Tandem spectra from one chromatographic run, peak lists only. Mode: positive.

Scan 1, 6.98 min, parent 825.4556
825.4554   100, 507.2701   41
508.2696   11, 188.0669   4
133.0844   4, 509.2621   3
823.4399   2, 315.1839   2
507.1635   2, 177.1188   2
171.0658   2, 768.4839   2
523.4780   2

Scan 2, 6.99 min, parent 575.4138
575.4111   100, 300.2870   6
219.1761   5, 133.0999   3
105.0721   3, 137.0505   2
507.2195   2, 572.3004   2
429.1693   2, 212.1840   2
297.0057   2, 189.0093   2
246.8400   1

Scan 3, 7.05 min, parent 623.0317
540.0050   100, 623.0319   89
477.9880   42, 558.0176   33
455.9821   22, 475.9929   21
393.9701   19, 413.9748   17
415.9730   15, 541.0099   13
331.9525   12, 457.9809   8
351.9581   8, 289.9422   8
287.9476   6, 507.2668   6
478.9862   5, 353.9528   5

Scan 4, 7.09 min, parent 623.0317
540.0054   100, 623.0315   82
477.9885   41, 558.0170   36
475.9919   29, 393.9685   24
455.9869   22, 415.9722   17
413.9753   16, 541.0094   13
331.9533   11, 457.9832   9
289.9413   9, 351.9599   8
291.9373   7, 333.9511   6
287.9449   5, 247.9311   5

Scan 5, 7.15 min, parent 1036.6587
685.4547   100, 578.3797   63
465.2908   59, 328.1870   57
227.1756   51, 441.2674   46
360.2091   32, 1036.6572   32
677.4473   32, 229.1185   32
466.3042   32, 342.2032   31
596.3906   28, 483.3078   25
579.3784   25, 352.2149   25
370.2239   25, 199.1778   23

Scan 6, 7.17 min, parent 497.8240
199.1814   100, 227.1746   94
201.1221   43, 310.1996   41
229.1169   41, 328.1835   38
342.2012   34, 181.1571   28
185.1682   27, 328.2128   27
441.2767   19, 215.1040   18
423.2809   15, 102.0578   15
296.1918   15, 311.1954   14
245.1811   13, 413.2783   12

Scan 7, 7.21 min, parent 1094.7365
441.2715   100, 469.3277   81
356.2422   76, 582.4133   54
186.1482   52, 1060.6055   42
442.2745   35, 357.2481   31
1094.7394   28, 470.3282   27
199.1802   25, 227.1723   25
681.4741   23, 328.1745   22
414.2603   20, 583.4156   16
213.1625   16, 228.1768   15

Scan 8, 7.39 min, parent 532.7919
228.2318   100, 530.4075   54
425.2034   16, 229.2376   12
483.2131   11, 195.1748   10
245.1810   8, 528.2302   8
426.2031   7, 264.0684   7
324.2155   7, 497.2105   7
530.3526   7, 484.2298   7
451.1896   7, 132.1026   7
427.2014   6, 486.2081   6

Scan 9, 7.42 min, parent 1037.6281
1033.6554   100, 1032.6549   70
685.4446   49, 1034.6559   45
1009.6626   35, 1008.6710   33
441.2732   21, 227.1729   19
667.4595   16, 554.3663   16
342.2029   14, 686.4490   14
360.2147   13, 437.2987   13
245.1876   13, 1010.6657   13
580.3983   12, 328.1796   12

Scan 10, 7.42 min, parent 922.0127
922.0109   100, 537.4874   13
677.9680   6, 535.4526   5
536.2574   5, 806.4850   5
245.0736   5, 683.4504   4
469.2731   4, 525.5123   4
189.0253   4, 172.0284   4

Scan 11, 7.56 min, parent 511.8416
199.1807   100, 201.1231   75
227.1752   72, 342.2010   42
229.1187   39, 328.1852   38
102.0581   33, 356.2371   33
209.1895   31, 283.2650   29
338.2330   27, 256.2633   27
228.1764   20, 451.3093   18
245.1795   18, 441.2624   17
324.2177   17, 185.1634   16

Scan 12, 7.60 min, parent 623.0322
540.0038   100, 623.0314   96
477.9872   43, 558.0153   35
455.9854   26, 393.9695   23
475.9905   23, 415.9706   17
413.9742   15, 331.9511   12
541.0074   11, 351.9595   11
289.9446   7, 287.9461   6
478.9918   6, 395.9616   6
291.9345   6, 373.9598   5

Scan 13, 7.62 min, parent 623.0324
540.0052   100, 623.0313   96
477.9884   40, 558.0176   34
393.9692   25, 475.9937   22
455.9862   20, 413.9754   18
415.9706   17, 331.9529   15
541.0057   13, 457.9812   8
289.9395   7, 351.9586   7
353.9551   6, 478.9865   6
269.9352   6, 329.9559   6

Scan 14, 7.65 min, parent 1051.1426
1046.6647   100, 1047.6683   71
685.4520   16, 1048.6685   15
1022.6703   14, 1045.6575   12
1023.6815   11, 686.4562   10
356.2402   7, 441.2689   7
451.3226   6, 338.2302   6
1046.5393   6, 469.3260   5
582.4175   4, 328.1902   4

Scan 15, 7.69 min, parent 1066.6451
1066.6517   100, 725.4873   12
1048.6459   11, 1045.6260   10
1049.6093   9, 328.1918   9
881.6237   8, 564.3861   8
1023.6741   7, 539.1776   6
1063.6250   6, 227.1806   5
313.0259   5, 441.2654   5
685.4436   5, 685.5352   5
1022.7119   5, 1061.7041   5

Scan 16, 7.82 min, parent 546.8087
133.1029   100, 132.1025   60
121.1032   46, 483.2035   33
485.2032   29, 205.1853   27
213.1486   26, 324.2599   25
171.1026   23, 425.2002   23
130.0534   22, 352.2422   22
109.1049   21, 469.1958   21
155.1080   21, 245.1841   20
497.1714   20, 372.1779   20

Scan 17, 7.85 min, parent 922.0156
922.0122   100, 523.4642   26
524.4708   13, 227.1701   8
555.2733   6, 209.1689   6
197.0387   5, 823.5773   5
111.1197   5, 578.4335   5
205.0384   5, 650.4206   4
285.1386   4, 789.9849   4
823.5255   4

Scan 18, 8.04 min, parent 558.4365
256.2624   100, 558.4357   33
257.2661   15

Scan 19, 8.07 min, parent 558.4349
256.2625   100, 558.4346   31
257.2666   17

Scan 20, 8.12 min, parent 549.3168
549.3159   100, 327.1880   7
114.1367   6, 491.3291   6
285.1413   5, 401.2294   5
536.2401   5, 109.1078   4
179.1827   4, 201.1747   4
375.1673   4, 315.1668   4
243.0968   4, 193.0771   4
328.9132   4, 182.1265   4
332.1192   4

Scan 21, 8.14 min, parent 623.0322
540.0049   100, 623.0328   86
477.9900   38, 558.0157   38
475.9926   22, 393.9697   21
455.9842   20, 415.9690   17
413.9734   16, 331.9521   13
541.0097   12, 351.9595   11
457.9837   8, 329.9534   7
290.9235   6, 289.9409   6
291.9385   6, 274.9348   6

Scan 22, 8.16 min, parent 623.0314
540.0045   100, 623.0308   89
477.9876   40, 558.0153   29
475.9909   27, 393.9688   26
455.9846   20, 415.9701   14
331.9520   13, 413.9719   13
541.0078   13, 351.9565   11
289.9425   9, 457.9821   9
353.9511   6, 478.9845   6
559.0157   5, 395.9642   5

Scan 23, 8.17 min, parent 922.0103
922.0114   100, 753.4702   15
523.4810   9, 299.2560   8
397.1747   8, 198.9716   8
566.0172   7, 392.2881   6
589.0599   6, 301.2180   6
549.3155   6, 282.9006   6
565.9548   6, 196.0102   6
499.3809   6, 480.1670   6
789.9979   6, 269.1261   5

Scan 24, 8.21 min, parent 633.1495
633.1475   100, 357.0670   28
223.0609   18, 299.0595   16
225.0533   12, 301.0628   10
287.0033   10, 362.0190   9
355.0664   8, 300.0600   8
227.0385   7, 226.0473   7
224.0662   7, 329.2411   7
356.0703   6, 167.0571   6
373.0921   6, 287.9976   5

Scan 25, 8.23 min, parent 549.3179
549.3155   100, 401.2234   15
123.1193   14, 273.1099   9
315.1650   8, 125.0235   8
177.0878   8, 281.1089   7
362.2036   7, 402.2671   7
401.7805   7, 335.2173   7
135.0424   6, 187.1388   6
95.0892   6, 210.0519   6
219.1093   5, 223.0780   5

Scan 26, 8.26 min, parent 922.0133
922.0131   100, 198.9747   12
523.4722   10, 524.4830   8
723.4734   7, 753.4930   7
494.3943   6, 250.9232   5
176.9630   5, 275.0872   5
369.2617   5, 790.9851   5
753.4532   5, 338.8553   4

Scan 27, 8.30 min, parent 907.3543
907.3512   100, 887.3712   3
886.3768   2, 768.2875   2
515.1932   2, 119.0875   1
198.9758   1, 740.4384   1
335.1727   1, 507.2469   1
537.4835   1, 739.4492   1
516.2000   1, 808.3450   1
464.0851   1, 650.2224   1
456.1007   1, 377.0622   1

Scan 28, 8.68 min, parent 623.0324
540.0043   100, 623.0314   85
477.9872   41, 558.0156   32
475.9926   30, 393.9691   30
455.9849   24, 413.9749   21
415.9709   17, 331.9532   15
541.0084   13, 351.9585   12
289.9413   10, 287.9446   8
373.9645   7, 353.9534   7
457.9843   7, 291.9389   6

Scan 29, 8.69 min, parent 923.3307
923.3373   100, 531.1716   65
532.1712   19, 523.4660   8
753.4622   7, 790.0047   6
533.1722   5, 537.4788   5
534.1768   5, 754.4808   5
179.0672   5, 357.3331   4
393.1550   4, 530.0444   4
532.0901   4, 269.7679   4
323.1376   4, 621.2722   4

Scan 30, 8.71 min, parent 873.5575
873.5605   100, 631.3375   18
645.3550   12, 286.2464   5
220.1075   5, 285.2563   4
632.3347   4, 569.2918   3
154.9714   3, 471.2462   3
347.0929   3, 415.1934   3
267.1276   3, 749.6970   3
447.2238   3, 527.1845   3
646.3315   3, 326.8093   3

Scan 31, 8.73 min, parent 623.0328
623.0327   100, 540.0059   99
477.9892   36, 558.0164   30
455.9887   23, 475.9946   20
393.9688   20, 415.9701   14
413.9735   14, 541.0091   14
331.9539   12, 351.9575   8
289.9454   6, 353.9533   6
457.9792   5, 287.9453   5
559.0179   5, 373.9620   5

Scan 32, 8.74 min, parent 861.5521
415.1742   100, 527.2990   87
471.2371   70, 416.1810   37
528.2967   31, 563.2160   28
472.2393   23, 163.1125   21
259.1638   16, 581.2329   14
205.1214   13, 619.2868   12
219.1684   12, 637.3000   10
859.1739   10, 473.2385   9
149.0600   8, 564.2214   8

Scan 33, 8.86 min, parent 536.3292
253.0416   100, 309.1023   97
365.1665   86, 310.1078   17
366.1682   15, 254.0440   14
271.0546   11, 327.1158   11
282.2766   9, 421.2299   7
383.1738   6, 147.1186   4

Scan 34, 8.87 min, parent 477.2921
253.0422   100, 309.1029   41
365.1695   14, 254.0470   11
310.1125   9, 147.1192   8
271.0516   6, 366.1651   4

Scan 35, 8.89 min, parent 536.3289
253.0429   100, 309.1024   90
365.1651   71, 310.1056   21
282.2758   16, 254.0440   13
366.1716   12, 147.1189   7
327.1133   6, 271.0487   6
421.2279   6, 383.1711   6
299.3011   5, 311.1024   5
365.1187   5, 281.2942   5
328.1219   5, 283.2844   4

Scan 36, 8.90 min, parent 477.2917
253.0397   100, 309.1075   50
365.1732   27, 147.1184   23
310.1095   19, 252.9912   14
271.0529   13, 254.0521   12
311.1107   8, 109.0535   8
147.0926   8, 307.1158   8
153.0721   8, 193.0801   7
105.0754   7, 363.1739   7
294.0651   7, 184.8876   6

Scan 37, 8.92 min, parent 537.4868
365.1666   100, 309.1061   89
253.0412   84, 282.2771   53
366.1704   26, 254.0424   15
147.1202   15, 310.1067   14
285.2433   12, 271.0474   12
220.0958   10, 299.2637   9
283.2861   9, 95.0899   9
109.1046   8, 383.1812   8
299.3032   8, 221.1145   8

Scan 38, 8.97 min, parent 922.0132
922.0167   100, 285.2422   23
313.2746   15, 299.2590   12
355.0696   10, 551.5021   9
193.1930   9, 754.4769   9
523.4924   8, 524.4573   7
475.2468   7, 753.4720   6
219.1676   6, 376.3236   6
838.9579   6, 564.2751   5
355.2052   5, 250.1114   5

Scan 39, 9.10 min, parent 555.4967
299.2550   100, 313.2727   79
327.2856   20, 537.4890   20
109.1061   18, 285.2423   18
300.2505   12, 314.2691   12
137.1349   10, 95.0918   9
301.2680   8, 538.4940   8
111.1211   7, 257.2497   6
209.0747   6, 123.1139   5
153.1258   5, 244.2442   5

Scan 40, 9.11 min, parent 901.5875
901.5889   100, 645.3480   11
195.0038   8, 300.2595   4
659.3666   4, 646.3530   4
537.4904   3, 299.2593   3
731.4855   3, 631.3345   2
313.2713   2, 660.3746   2
647.3372   2, 523.4727   2
538.4896   1, 632.3226   1
733.4959   1, 339.1155   1

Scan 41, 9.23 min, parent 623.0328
540.0054   100, 623.0319   85
477.9880   43, 558.0161   34
393.9711   28, 455.9857   26
475.9931   24, 415.9728   20
331.9516   20, 413.9750   16
289.9423   14, 541.0053   11
457.9800   9, 353.9534   7
478.9820   7, 351.9588   6
391.9742   6, 373.9622   5

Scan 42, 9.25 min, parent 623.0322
540.0060   100, 623.0324   96
477.9881   43, 558.0167   33
475.9897   29, 393.9688   26
455.9857   20, 415.9654   20
413.9734   18, 331.9506   16
541.0060   16, 351.9581   12
269.9338   9, 291.9366   7
289.9415   7, 457.9799   6
478.9832   6, 559.0208   6

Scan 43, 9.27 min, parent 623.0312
540.0065   100, 623.0316   84
558.0173   34, 477.9873   30
475.9930   23, 393.9698   21
455.9842   20, 541.0086   13
331.9512   13, 415.9729   12
413.9753   12, 289.9437   7
351.9611   7, 457.9826   7
353.9525   6, 395.9638   5
311.9472   5, 290.9268   5

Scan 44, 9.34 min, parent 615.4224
615.4227   100, 393.2966   43
245.1162   29, 177.0523   24
394.3006   15, 178.0586   7
409.2914   7, 263.1241   6
246.1192   6, 179.1439   5
531.3517   5, 165.0869   4
304.1648   4, 277.1273   4
217.1214   4, 177.0240   4
108.0891   3, 410.2894   3

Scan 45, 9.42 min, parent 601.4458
601.4389   100, 599.4235   46
111.0492   10, 349.1706   8
339.1371   8, 177.0890   7
124.0855   7, 223.0986   7
218.0446   6, 212.1341   6
312.1107   6, 341.3181   6
557.4495   6, 319.2305   6
311.1785   6, 161.1286   5
99.0494   5, 187.1472   5

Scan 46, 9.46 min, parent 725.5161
725.5214   100, 551.4993   40
469.2729   33, 537.4942   18
313.2713   12, 239.2344   12
552.5010   11, 559.3984   10
685.4332   10, 299.2577   9
553.5028   9, 647.4289   8
495.2614   7, 155.0073   6
135.1170   6, 240.2476   6
470.2726   6, 243.0715   5

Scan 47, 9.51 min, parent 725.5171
725.5175   100, 497.3069   20
551.4999   19, 469.2751   18
552.5000   7, 537.4866   7
355.2853   7, 484.2933   6
498.3086   6, 483.2850   5
551.3251   5, 285.2426   5
299.2560   5, 686.4325   5
97.1031   4, 647.4182   4
273.1461   4, 239.2278   4

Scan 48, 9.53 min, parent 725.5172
725.5192   100, 469.2753   24
551.5001   23, 537.4893   10
497.3033   8, 483.2928   8
685.4318   8, 552.5013   7
127.0411   7, 552.3256   6
145.0514   6, 285.2395   6
686.4388   6, 495.2697   5
470.2808   5, 299.2520   5
447.2969   4, 471.2788   4

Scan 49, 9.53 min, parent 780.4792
780.4810   100, 400.2053   9
725.5201   8, 344.1333   7
512.3278   7, 434.1923   5
147.1156   5, 734.4781   4
409.3409   4, 198.9640   3
607.5434   3, 456.2454   3
565.5152   3, 607.5831   3
421.1710   3, 735.4493   3
109.0983   3, 537.4409   3

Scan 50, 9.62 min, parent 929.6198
929.6198   100, 645.3361   9
195.0036   8, 299.2570   4
646.3456   4, 673.3679   4
687.3993   3, 381.1909   3
359.0327   3, 272.2704   3
295.1416   3, 122.0402   3
310.1317   2, 351.1923   2
599.0781   2, 300.2622   2
472.0764   2, 165.0870   2

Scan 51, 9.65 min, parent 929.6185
929.6211   100, 509.4496   10
341.3050   9, 299.2499   9
687.3889   9, 659.3375   8
295.2227   8, 223.0936   7
342.3070   7, 379.1967   7
567.5281   7, 503.1545   7
195.0011   6, 299.0591   6
741.4949   6, 180.0635   6
759.5294   6, 223.0604   6

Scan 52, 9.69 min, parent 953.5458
563.2255   100, 564.2302   42
675.3559   40, 619.2857   38
163.1148   34, 731.4169   27
620.2935   25, 415.1692   21
149.0613   18, 676.3621   16
732.4248   12, 565.2347   12
205.1214   11, 677.3629   9
471.2521   7, 416.1638   6
164.1148   6, 711.2839   6

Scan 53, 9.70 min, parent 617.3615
615.5769   100, 219.1758   95
614.5169   44, 615.5287   42
336.1227   40, 259.1720   31
615.4529   27, 163.1103   26
203.1404   25, 338.1202   25
540.0005   25, 354.1346   22
558.4087   20, 615.3881   19
477.9817   18, 353.1251   17
358.0722   15, 250.1194   14

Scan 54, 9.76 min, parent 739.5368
739.5330   100, 483.2900   32
198.9745   16, 523.4713   13
565.5219   13, 551.5041   11
585.4519   9, 313.2707   8
145.0519   7, 173.0828   7
737.4769   7, 299.2507   6
498.3135   6, 497.2775   6
483.2227   6, 111.1248   6
125.1381   5, 586.4533   5

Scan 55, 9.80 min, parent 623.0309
540.0058   100, 623.0311   87
477.9877   67, 275.1626   53
229.1590   48, 247.1683   42
558.0157   34, 149.0972   31
517.4576   29, 475.9884   26
201.1644   24, 393.9713   20
455.9837   18, 191.1059   18
415.9703   15, 257.1560   13
293.1747   13, 413.9730   13

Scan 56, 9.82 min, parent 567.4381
567.4333   100, 282.2771   55
310.3108   45, 311.3080   16
299.3017   13, 283.2794   12
282.2370   10, 163.0744   9
209.1173   9, 237.1124   9
183.0843   8, 181.0866   8
321.2066   7, 210.1176   7
175.1087   7, 192.1104   7
309.3246   6, 267.1206   6

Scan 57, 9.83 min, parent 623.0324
540.0062   100, 623.0310   81
477.9890   39, 558.0137   21
393.9713   20, 229.1567   16
351.9563   15, 475.9942   15
247.1679   15, 413.9765   13
455.9868   13, 275.1641   13
201.1645   10, 149.1007   9
541.0087   9, 415.9635   9
191.1075   8, 331.9513   8

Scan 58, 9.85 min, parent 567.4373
567.4378   100, 282.2782   53
310.3073   41, 299.3032   12
283.2807   9, 311.3092   6
327.3344   6, 95.0891   5
309.3355   5, 123.1217   5
300.3109   4, 281.2986   4
312.3161   4, 107.0573   4
565.5659   4, 161.1323   3
111.0499   3, 297.2357   3

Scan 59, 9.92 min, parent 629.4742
629.4743   100, 393.2978   4
627.4576   3, 571.3959   2
377.1985   2, 249.1398   2
583.4442   2, 299.0587   1
251.1287   1, 584.4403   1
261.1483   1, 161.0562   1
585.4799   1, 394.2970   1
572.4036   1, 219.0973   1
394.2137   1, 260.1323   1

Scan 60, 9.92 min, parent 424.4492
424.4481   100, 256.2635   33
177.0902   4, 195.0949   4
257.2659   4, 219.1171   3
235.1309   3, 365.1983   3
223.0310   3, 135.0828   3
320.8675   3, 249.1213   2
320.1961   2, 193.0952   2
246.9398   2, 97.0630   2
256.1009   2, 279.1124   2

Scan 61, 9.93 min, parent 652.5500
319.1911   100, 509.4482   22
291.1570   21, 263.1197   21
320.1864   17, 543.4308   16
319.1576   15, 194.1653   10
510.4576   10, 510.4237   10
137.0967   9, 285.1016   9
163.1160   8, 291.1911   8
209.0548   7, 227.1466   7
123.0448   7, 296.1559   7

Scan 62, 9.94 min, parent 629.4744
629.4746   100, 377.1860   3
249.1469   2, 393.2952   2
193.0819   2, 175.0743   1
219.1017   1, 503.3727   1
299.0591   1, 527.3743   1
571.4164   1, 378.1886   1
239.0845   1, 394.2997   1
626.4919   1, 193.1585   1
320.1926   1, 355.0707   1

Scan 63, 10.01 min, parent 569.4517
569.4531   100, 567.4344   12
486.3693   9, 137.0616   5
467.3475   5, 209.0844   3
237.1102   3, 227.0902   3
283.2750   3, 317.1703   3
191.1046   2, 177.0800   2
282.2912   2, 311.3079   2
137.1296   2, 194.0851   2
229.0277   2, 319.1451   2

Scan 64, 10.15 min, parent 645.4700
543.4003   100, 645.4709   56
544.4031   37, 643.4521   19
514.3577   14, 515.3660   12
251.1270   12, 223.0982   10
499.3341   8, 545.4092   7

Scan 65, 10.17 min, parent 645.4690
543.3990   100, 544.4062   41
645.4733   37, 514.3589   13
223.0944   12, 499.3350   11
251.1290   10, 515.3704   8
643.4578   7, 545.4060   6
500.3394   5

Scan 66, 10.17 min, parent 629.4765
629.4769   100, 627.4550   26
393.2864   11, 563.4650   9
237.1070   8, 169.0472   7
223.0617   6, 327.1292   5
249.1426   5, 583.4437   5
255.1334   5, 544.3493   5
287.1064   4, 269.1051   4
247.0489   4, 394.3122   4
195.0974   4, 460.2592   4

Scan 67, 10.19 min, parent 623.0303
540.0049   100, 623.0311   77
477.9879   60, 558.0135   31
455.9876   28, 393.9644   22
475.9873   21, 415.9682   20
413.9687   15, 331.9437   14
541.0032   12, 287.9510   11
125.9898   11, 289.9379   11
269.9336   10, 351.9605   10
204.9716   9, 288.9863   8

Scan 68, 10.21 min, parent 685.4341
685.4341   100, 124.0902   1

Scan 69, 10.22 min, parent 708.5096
495.2638   100, 551.3259   95
607.3894   74, 663.4529   47
552.3289   35, 608.3940   33
496.2669   33, 664.4557   19
439.2039   16, 553.3331   8
665.4537   8, 609.3973   7
440.2063   5

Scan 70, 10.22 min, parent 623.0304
540.0115   100, 623.0319   91
477.9924   47, 558.0132   43
475.9943   32, 351.9577   26
393.9634   24, 457.9848   23
455.9847   22, 331.9490   17
621.4097   15, 413.9840   13
517.4562   13, 175.0363   11
541.0032   11, 395.9746   11
415.9677   10, 123.0442   9

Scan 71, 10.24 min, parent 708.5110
551.3259   100, 495.2639   94
607.3896   85, 663.4531   52
608.3942   38, 552.3301   34
496.2683   29, 664.4569   23
439.2019   18, 553.3324   8
609.3943   8, 665.4601   6
497.2702   5, 440.2050   4

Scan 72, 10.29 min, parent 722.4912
685.4344   100, 495.2646   44
551.3266   41, 607.3911   29
552.3312   15, 496.2674   14
663.4523   11, 608.3946   10
439.2021   8, 686.4373   6
664.4579   6

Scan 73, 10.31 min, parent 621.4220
540.0100   100, 477.9926   88
558.0159   44, 563.4614   40
393.9677   29, 289.9453   29
413.9760   23, 475.9848   20
455.9870   19, 564.4778   17
415.9651   16, 125.9947   14
290.9295   13, 332.9397   13
559.0273   10, 541.0071   9
331.9462   9, 246.9229   9

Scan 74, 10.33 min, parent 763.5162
101.0750   100, 195.0042   38
100.1099   9, 563.4627   8
97.0808   7, 102.0789   6
98.0680   6, 337.1318   6
223.0904   6, 663.4398   6
210.9826   6, 216.0986   6
551.5035   6, 222.0455   6
267.1282   6, 487.4084   6
213.0346   5, 209.0821   5

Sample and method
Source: Bacillus subtilis
Instrument: maXis
Genotype: morphotype S
Strain: EA-CB0015
Title: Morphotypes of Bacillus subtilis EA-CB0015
